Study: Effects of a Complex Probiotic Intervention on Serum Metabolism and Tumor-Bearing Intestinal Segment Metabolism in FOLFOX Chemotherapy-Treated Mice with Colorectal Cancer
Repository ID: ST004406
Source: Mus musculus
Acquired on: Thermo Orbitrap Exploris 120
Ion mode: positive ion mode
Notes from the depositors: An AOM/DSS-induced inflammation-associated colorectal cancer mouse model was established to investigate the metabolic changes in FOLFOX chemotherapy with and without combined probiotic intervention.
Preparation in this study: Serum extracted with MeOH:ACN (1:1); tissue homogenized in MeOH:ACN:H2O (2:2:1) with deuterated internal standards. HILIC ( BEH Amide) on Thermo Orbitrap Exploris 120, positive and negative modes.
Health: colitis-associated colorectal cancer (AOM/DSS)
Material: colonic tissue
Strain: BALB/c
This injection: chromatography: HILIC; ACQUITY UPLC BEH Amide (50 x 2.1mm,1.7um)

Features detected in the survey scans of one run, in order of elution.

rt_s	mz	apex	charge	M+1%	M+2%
19	84.062	1.0e6	-	-	-
19	722.509	9.4e5	-	-	-
19	800.611	9.2e5	-	-	-
19	739.545	7.1e5	-	-	-
19	692.558	4.1e6	1	46	-
19	702.542	3.1e6	1	44	-
19	81.507	2.5e6	-	-	-
19	692.521	2.5e6	1	31	-
19	81.731	2.1e6	-	-	-
19	704.558	2.1e6	1	38	-
19	728.558	1.8e6	1	47	-
19	690.543	1.6e6	-	-	-
19	78.505	1.6e6	-	-	-
19	716.521	1.6e6	1	52	-
19	84.733	1.3e6	-	-	-
19	87.625	1.1e6	-	-	-
19	674.510	5.7e5	-	-	-
20	742.535	2.4e6	1	45	-
20	678.507	1.8e6	-	-	-
20	690.506	5.9e5	-	-	-
20	714.541	4.9e5	-	-	-
20	83.838	4.0e5	-	-	-
21	821.528	3.9e6	1	79	-
21	728.520	3.0e6	1	48	-
21	824.556	2.7e6	1	46	-
21	83.060	2.2e6	-	-	-
21	744.494	1.8e6	1	46	-
21	132.102	1.5e6	-	-	-
21	826.569	1.5e6	-	-	-
21	165.051	1.1e6	-	-	-
21	273.167	1.0e6	-	-	-
21	317.193	1.0e6	-	-	-
21	752.519	8.3e5	1	45	-
21	461.273	7.6e5	-	-	-
21	486.291	7.0e5	-	-	-
21	214.180	6.8e5	-	-	-
21	140.118	5.6e5	-	-	-
21	97.076	5.1e5	-	-	-
21	333.167	3.5e5	-	-	-
21	130.159	3.0e5	-	-	-
21	295.211	3.8e6	-	-	-
21	259.151	2.2e6	-	-	-
21	193.143	8.9e5	-	-	-
21	332.331	8.7e5	-	-	-
21	523.244	6.0e5	-	-	-
21	186.149	5.7e5	-	-	-
21	437.194	5.3e5	-	-	-
21	188.176	5.0e5	-	-	-
21	646.613	5.0e5	-	-	-
21	194.115	4.5e5	-	-	-
21	215.125	4.3e5	-	-	-
21	836.545	4.0e5	-	-	-
21	200.164	3.8e5	-	-	-
21	202.086	3.3e5	-	-	-
21	155.106	2.7e5	-	-	-
22	281.149	1.3e6	-	-	-
22	251.139	1.1e6	-	-	-
22	565.365	8.6e5	-	-	-
22	539.349	8.4e5	-	-	-
22	884.544	7.1e5	-	-	-
22	275.126	6.3e5	-	-	-
22	339.237	6.0e5	-	-	-
22	507.269	5.5e5	-	-	-
22	521.512	5.0e5	-	-	-
22	537.507	5.0e5	-	-	-
22	377.230	4.9e5	-	-	-
22	838.561	4.9e5	-	-	-
22	648.629	4.9e5	-	-	-
22	375.214	4.4e5	-	-	-
22	158.165	4.0e5	-	-	-
22	564.535	3.6e5	-	-	-
22	403.294	3.1e5	-	-	-
22	394.258	2.8e5	-	-	-
23	184.060	4.1e6	-	-	-
23	247.165	3.8e6	1	12	-
23	298.222	2.4e6	1	16	-
23	114.066	2.0e6	-	-	-
23	171.092	1.9e6	-	-	-
23	326.305	1.8e6	-	-	-
23	302.207	1.7e6	-	-	-
23	303.178	1.6e6	-	-	-
23	166.050	1.5e6	-	-	-
23	349.274	1.4e6	-	-	-
23	348.290	1.3e6	-	-	-
23	295.165	1.2e6	-	-	-
23	381.312	1.1e6	-	-	-
23	231.058	1.1e6	-	-	-
23	321.242	1.0e6	-	-	-
23	285.076	9.7e5	-	-	-
23	298.274	9.7e5	-	-	-
23	261.110	8.4e5	-	-	-
23	140.037	7.8e5	-	-	-
23	122.081	7.3e5	-	-	-
23	190.050	6.7e5	-	-	-
23	72.081	6.7e5	-	-	-
23	319.152	6.6e5	-	-	-
23	350.306	5.5e5	-	-	-
23	179.070	5.3e5	-	-	-
23	99.055	5.0e5	-	-	-
23	400.290	5.0e5	-	-	-
23	126.102	4.7e5	-	-	-
23	328.321	3.4e5	-	-	-
23	544.386	3.2e5	-	-	-
23	212.164	4.1e6	-	-	-
23	245.136	2.9e6	-	-	-
23	235.111	2.8e6	-	-	-
23	261.069	2.4e6	-	-	-
23	342.249	2.3e6	-	-	-
23	347.230	2.1e6	-	-	-
23	316.223	1.9e6	-	-	-
23	187.144	1.7e6	-	-	-
23	300.290	1.6e6	-	-	-
23	356.254	1.5e6	-	-	-
23	146.060	1.4e6	-	-	-
23	324.290	1.3e6	-	-	-
23	179.128	1.3e6	-	-	-
23	270.191	1.2e6	-	-	-
23	282.091	1.2e6	-	-	-
23	192.065	1.1e6	-	-	-
23	174.055	9.3e5	-	-	-
23	114.091	8.5e5	-	-	-
23	177.066	8.2e5	-	-	-
23	158.060	7.9e5	-	-	-
23	219.076	7.5e5	-	-	-
23	186.221	7.3e5	-	-	-
23	161.071	7.1e5	-	-	-
23	247.053	6.7e5	-	-	-
23	428.285	6.1e5	-	-	-
23	201.110	6.1e5	-	-	-
23	214.047	5.7e5	-	-	-
23	148.039	5.7e5	-	-	-
23	423.322	5.4e5	-	-	-
23	205.061	5.3e5	-	-	-
23	103.075	3.8e5	-	-	-
23	158.117	3.6e5	-	-	-
23	183.092	3.5e5	-	-	-
24	125.071	3.0e6	-	-	-
24	311.233	2.4e6	-	-	-
24	189.148	2.3e6	-	-	-
24	303.232	2.2e6	-	-	-
24	367.284	2.1e6	-	-	-
24	175.086	1.7e6	-	-	-
24	171.138	1.7e6	-	-	-
24	289.162	1.7e6	-	-	-
24	204.065	1.7e6	-	-	-
24	116.070	1.6e6	-	-	-
24	254.196	1.1e6	-	-	-
24	415.280	1.0e6	-	-	-
24	305.136	8.1e5	-	-	-
24	226.165	7.8e5	-	-	-
24	288.192	7.0e5	-	-	-
24	314.217	6.7e5	-	-	-
24	421.306	6.5e5	-	-	-
24	229.155	4.6e5	-	-	-
24	860.543	3.3e5	-	-	-
25	219.134	3.4e6	-	-	-
25	231.120	2.5e6	-	-	-
25	332.218	2.4e6	-	-	-
25	788.544	2.3e6	-	-	-
25	173.128	2.1e6	-	-	-
25	445.233	2.0e6	-	-	-
25	251.106	1.3e6	-	-	-
25	165.112	9.5e5	-	-	-
25	339.253	8.6e5	-	-	-
25	247.094	8.3e5	-	-	-
25	311.207	7.3e5	-	-	-
25	436.289	6.4e5	-	-	-
25	812.548	5.3e5	-	-	-
25	182.081	5.3e5	-	-	-
25	351.217	5.1e5	-	-	-
25	100.076	3.2e5	-	-	-
25	471.345	2.9e5	-	-	-
25	302.305	3.8e6	-	-	-
25	253.165	3.0e6	-	-	-
25	372.293	2.7e6	-	-	-
25	368.262	2.6e6	-	-	-
25	749.532	2.3e6	-	-	-
25	288.290	1.9e6	-	-	-
25	787.489	1.6e6	-	-	-
25	150.055	1.1e6	-	-	-
25	454.329	9.1e5	-	-	-
25	275.147	8.0e5	-	-	-
25	360.254	6.2e5	-	-	-
25	174.149	5.5e5	-	-	-
26	304.285	2.8e6	1	19	-
26	304.300	2.3e6	1	20	-
26	778.575	2.1e6	1	50	-
26	390.358	1.4e6	-	-	-
26	316.231	1.2e6	-	-	-
26	273.123	1.1e6	-	-	-
26	256.263	1.1e6	-	-	-
26	74.060	6.5e5	-	-	-
26	556.530	5.3e5	-	-	-
26	354.264	4.5e5	-	-	-
26	716.523	4.0e5	-	-	-
26	251.048	3.4e5	-	-	-
26	482.405	3.1e5	-	-	-
26	495.320	2.9e5	-	-	-
26	540.447	2.7e5	-	-	-
27	212.149	3.2e6	-	-	-
